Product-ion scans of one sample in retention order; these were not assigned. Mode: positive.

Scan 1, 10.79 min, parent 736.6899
mass/charge = 88.074, 88.113, 161.127, 179.002, 179.176, 184.071, 243.217, 315.197, 333.210, 369.348, 370.352, 383.364, 431.273, 431.291, 449.295, 463.326, 463.490, 701.395, 701.546, 701.560, 701.579, 701.612, 701.766, 718.577, 719.424, 719.506, 719.532, 719.585, 719.689, 719.721, 719.768, 719.794, 736.688
Abund = 4.0, 100.0, 6.2, 4.9, 2.4, 7.7, 2.8, 7.2, 3.3, 26.8, 9.3, 4.7, 5.0, 6.3, 12.0, 5.2, 2.6, 8.0, 3.2, 2.7, 15.8, 3.5, 9.6, 8.7, 3.3, 4.9, 4.9, 42.8, 3.3, 12.5, 2.7, 4.9, 92.2

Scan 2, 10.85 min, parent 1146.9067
mass/charge = 257.117, 297.184, 301.219, 313.179, 314.190, 319.231, 369.243, 369.351, 370.251, 370.356, 397.303, 425.312, 426.314, 453.337, 687.463, 687.577, 1051.654, 1129.896, 1130.000, 1146.905
Abund = 1.1, 0.7, 0.8, 3.8, 0.8, 1.5, 3.4, 35.3, 13.3, 0.9, 1.0, 1.4, 8.5, 0.8, 1.0, 1.4, 1.3, 1.4, 1.7, 100.0

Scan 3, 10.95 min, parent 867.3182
mass/charge = 579.534, 580.539
Abund = 100.0, 40.2

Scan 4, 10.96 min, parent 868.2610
mass/charge = 579.535, 580.538, 581.541
Abund = 57.3, 100.0, 9.5

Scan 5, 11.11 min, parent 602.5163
mass/charge = 88.113, 102.128, 195.123, 427.293, 469.354, 483.362, 525.217, 602.513
Abund = 67.1, 1.4, 2.3, 3.4, 1.8, 5.4, 8.4, 100.0

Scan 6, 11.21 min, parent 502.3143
mass/charge = 88.112, 89.059, 359.201, 369.349, 369.365, 485.305, 485.356, 502.315
Abund = 55.5, 1.4, 3.8, 1.9, 1.9, 2.2, 8.8, 100.0

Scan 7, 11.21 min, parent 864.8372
mass/charge = 537.526, 549.493, 563.540, 565.554, 577.517, 579.540, 591.568, 593.581, 605.550, 619.619, 847.808, 864.832
Abund = 5.3, 2.1, 33.1, 100.0, 14.9, 4.8, 99.3, 6.1, 10.8, 2.6, 19.9, 82.2

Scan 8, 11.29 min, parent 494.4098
mass/charge = 88.109, 88.116, 102.129, 103.133, 104.135, 494.414
Abund = 2.3, 2.9, 100.0, 67.3, 15.3, 72.6

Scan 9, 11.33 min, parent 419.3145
mass/charge = 57.074, 85.099, 85.109, 102.127, 127.147, 149.022, 167.036, 275.159, 293.176, 384.309, 402.354, 419.311
Abund = 5.7, 3.5, 6.9, 7.6, 8.5, 79.6, 24.3, 18.7, 25.7, 14.7, 15.1, 100.0

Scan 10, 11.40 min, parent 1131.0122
mass/charge = 181.084, 221.152, 247.245, 369.350, 370.248, 370.367, 417.368, 426.306, 549.489, 551.486, 551.515, 575.481, 575.510, 577.514, 579.526, 579.544, 601.541, 603.522, 663.573, 669.555, 687.570, 762.583, 773.684, 829.722, 831.743, 833.753, 857.758, 964.781, 1096.117, 1113.775, 1113.982, 1114.017, 1114.161, 1122.383, 1127.410, 1131.016
Abund = 1.7, 2.7, 1.0, 21.4, 3.7, 1.3, 3.0, 1.2, 3.0, 1.7, 1.4, 1.1, 1.7, 16.7, 1.1, 1.1, 1.3, 4.9, 0.9, 1.2, 2.4, 1.0, 1.0, 4.9, 13.8, 1.0, 21.2, 1.1, 2.1, 1.5, 1.5, 1.8, 1.2, 1.2, 1.5, 100.0

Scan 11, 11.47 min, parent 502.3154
mass/charge = 88.113, 133.088, 177.108, 327.225, 341.271, 359.204, 369.348, 369.366, 467.403, 485.341, 485.420, 500.699, 502.317
Abund = 45.6, 1.9, 0.9, 1.7, 1.7, 2.2, 13.6, 4.7, 3.6, 4.3, 2.1, 1.6, 100.0

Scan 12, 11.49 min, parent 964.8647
mass/charge = 277.216, 369.352, 552.507, 553.507, 563.477, 577.519, 579.487, 579.536, 580.535, 581.539, 606.551, 607.550, 609.570, 635.577, 635.605, 645.555, 649.609, 656.484, 661.612, 662.615, 663.545, 663.590, 663.617, 664.625, 665.636, 689.662, 690.642, 691.647, 947.814, 947.853
Abund = 3.5, 100.0, 9.3, 9.2, 3.2, 6.2, 2.8, 13.1, 25.6, 29.6, 3.4, 6.1, 3.4, 4.9, 2.8, 4.3, 2.8, 3.0, 4.3, 21.3, 3.0, 5.1, 26.7, 10.9, 11.6, 4.0, 30.2, 54.6, 8.2, 19.9

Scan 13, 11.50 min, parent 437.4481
mass/charge = 59.065, 88.113, 102.136, 150.028, 256.968, 350.343, 366.326, 402.331
Abund = 19.0, 73.9, 25.0, 22.8, 100.0, 34.8, 35.6, 49.7

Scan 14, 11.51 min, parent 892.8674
mass/charge = 323.096, 563.527, 565.558, 577.519, 591.568, 593.587, 605.548, 619.601, 621.615, 633.574, 827.680, 845.672, 857.717, 875.714, 875.840, 892.864
Abund = 1.9, 2.5, 3.7, 21.7, 29.6, 95.1, 9.3, 83.4, 4.8, 2.8, 5.0, 2.8, 6.5, 3.4, 23.8, 100.0

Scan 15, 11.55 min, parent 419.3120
mass/charge = 71.088, 88.114, 89.115, 127.149, 149.022, 167.037, 275.164, 384.318
Abund = 6.7, 3.7, 11.2, 26.8, 100.0, 5.1, 6.6, 31.0

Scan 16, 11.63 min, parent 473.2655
mass/charge = 59.062, 88.112, 102.127, 301.135, 308.962, 413.266, 413.338, 415.278, 473.263
Abund = 13.2, 6.5, 3.8, 8.5, 2.0, 100.0, 2.9, 4.7, 93.8

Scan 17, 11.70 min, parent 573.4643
mass/charge = 59.063, 59.088, 88.110, 102.126, 182.180, 182.189, 183.192, 205.080, 252.983, 285.236, 288.975, 300.268, 355.272, 414.267, 415.266, 415.280, 440.361, 455.230, 471.201, 513.152, 513.297, 538.190, 538.452, 538.481, 556.291, 556.377, 573.470
Abund = 25.1, 1.1, 6.3, 2.5, 0.9, 4.0, 5.7, 1.5, 2.2, 1.2, 1.8, 1.8, 1.3, 0.7, 1.4, 1.4, 0.7, 0.7, 0.8, 4.0, 3.2, 3.3, 1.6, 4.9, 2.5, 0.8, 100.0

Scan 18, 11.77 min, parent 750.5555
mass/charge = 88.113, 147.117, 163.079, 257.226, 273.280, 365.220, 369.351, 430.367, 673.557, 733.607, 750.556
Abund = 10.1, 0.5, 1.2, 0.5, 0.6, 1.3, 11.6, 1.4, 1.8, 0.9, 100.0

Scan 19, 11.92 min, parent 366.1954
mass/charge = 88.114, 201.045, 277.210, 279.094, 295.225, 313.237, 348.323, 349.200, 349.245, 349.293, 366.195
Abund = 62.3, 13.6, 2.5, 100.0, 4.2, 5.8, 2.3, 2.2, 2.4, 4.1, 17.3

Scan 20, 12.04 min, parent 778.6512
mass/charge = 116.143, 209.012, 221.049, 225.005, 237.043, 239.059, 253.038, 369.349, 371.315, 461.290, 473.329, 479.303, 489.330, 491.340, 507.329, 701.568, 713.570, 725.613, 731.578, 743.620, 760.623, 760.653, 761.631, 778.657
Abund = 2.8, 2.5, 14.9, 2.1, 9.9, 2.5, 2.1, 4.7, 2.1, 3.6, 14.7, 5.6, 5.1, 17.1, 5.1, 2.1, 2.6, 5.7, 6.5, 100.0, 3.0, 4.0, 30.5, 94.3

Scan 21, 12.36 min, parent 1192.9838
mass/charge = 279.231, 367.336, 369.351, 579.533, 647.574, 905.811, 1015.919, 1192.984
Abund = 1.3, 14.3, 51.9, 4.6, 13.9, 7.7, 1.2, 100.0

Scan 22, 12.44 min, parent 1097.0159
mass/charge = 369.350, 573.484, 601.517, 795.713, 797.735, 799.749, 801.775, 823.753, 1061.968, 1079.993, 1097.013
Abund = 1.0, 0.8, 9.2, 0.5, 12.6, 12.2, 1.0, 0.6, 0.9, 3.6, 100.0

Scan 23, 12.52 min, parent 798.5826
mass/charge = 149.023, 167.033, 261.148, 279.159, 391.284, 408.310, 798.584
Abund = 17.7, 5.1, 3.4, 7.4, 100.0, 2.5, 29.9

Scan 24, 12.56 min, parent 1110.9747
mass/charge = 295.227, 369.351, 429.372, 663.570, 1075.936, 1093.951, 1110.974
Abund = 1.8, 32.1, 13.5, 5.5, 3.2, 82.4, 100.0

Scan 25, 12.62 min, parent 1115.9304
mass/charge = 369.350, 452.360, 595.465, 615.474, 685.550, 686.558, 687.566, 963.809, 1044.843, 1098.979, 1115.933
Abund = 0.5, 2.0, 0.6, 15.6, 7.1, 2.3, 1.4, 19.5, 4.4, 0.5, 100.0

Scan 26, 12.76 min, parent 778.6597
mass/charge = 116.144, 209.010, 221.048, 237.042, 239.059, 253.038, 461.290, 473.330, 479.301, 489.322, 491.338, 507.336, 725.607, 731.585, 743.619, 760.644, 761.630, 778.657
Abund = 2.1, 2.4, 11.1, 9.1, 2.1, 2.1, 2.6, 15.4, 3.9, 3.9, 18.4, 3.0, 4.7, 3.8, 100.0, 3.1, 24.9, 83.2

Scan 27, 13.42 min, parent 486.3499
mass/charge = 59.062, 88.113, 102.127, 486.354
Abund = 1.2, 31.2, 1.5, 100.0

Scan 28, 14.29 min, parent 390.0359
mass/charge = 88.114, 102.127, 117.073, 129.054, 133.069, 138.969, 149.023, 149.046, 181.018, 199.062, 207.083, 221.970, 223.064, 239.060, 245.223, 263.237, 273.154, 276.896, 294.901, 329.896, 329.952, 330.005, 330.242, 337.278, 346.012, 346.028, 349.060, 355.070, 355.247, 355.287, 373.230, 373.277, 373.309
Abund = 38.5, 19.7, 14.6, 4.6, 5.4, 5.5, 18.9, 14.8, 17.2, 15.2, 15.5, 8.0, 17.1, 16.6, 10.5, 17.4, 6.7, 5.6, 11.5, 4.9, 4.9, 2.4, 4.9, 9.9, 5.0, 5.0, 26.4, 21.5, 24.1, 98.8, 44.1, 5.2, 100.0

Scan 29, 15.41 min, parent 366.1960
mass/charge = 88.113, 201.046, 279.093, 295.228, 313.247, 331.257, 349.251, 349.293, 366.198
Abund = 61.9, 11.0, 100.0, 5.3, 3.0, 3.4, 2.9, 4.9, 17.9

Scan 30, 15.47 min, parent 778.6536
mass/charge = 116.143, 209.010, 221.047, 237.043, 239.058, 253.036, 461.294, 473.329, 479.302, 489.323, 491.340, 507.337, 725.602, 731.576, 743.622, 761.629, 778.655
Abund = 3.1, 3.7, 13.2, 8.9, 2.5, 3.2, 4.0, 13.2, 2.7, 3.3, 18.5, 3.2, 9.4, 6.3, 100.0, 29.2, 88.8

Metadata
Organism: Rattus norvegicus
Study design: Plasma metabolomics of high and low capacity running rats fed ad libitum or calorie restricted (40%) for one year. Animals were sampled fed or fasted. The aim is to link caloric restriction effects to intrinsic oxidative capacity.
Time: 52 weeks of diet
Genotype: high capacity runner
Method: reversed phase LC-QTOF
Feeding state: Fed
Treatment: ad libitum feeding
Material: plasma
Project: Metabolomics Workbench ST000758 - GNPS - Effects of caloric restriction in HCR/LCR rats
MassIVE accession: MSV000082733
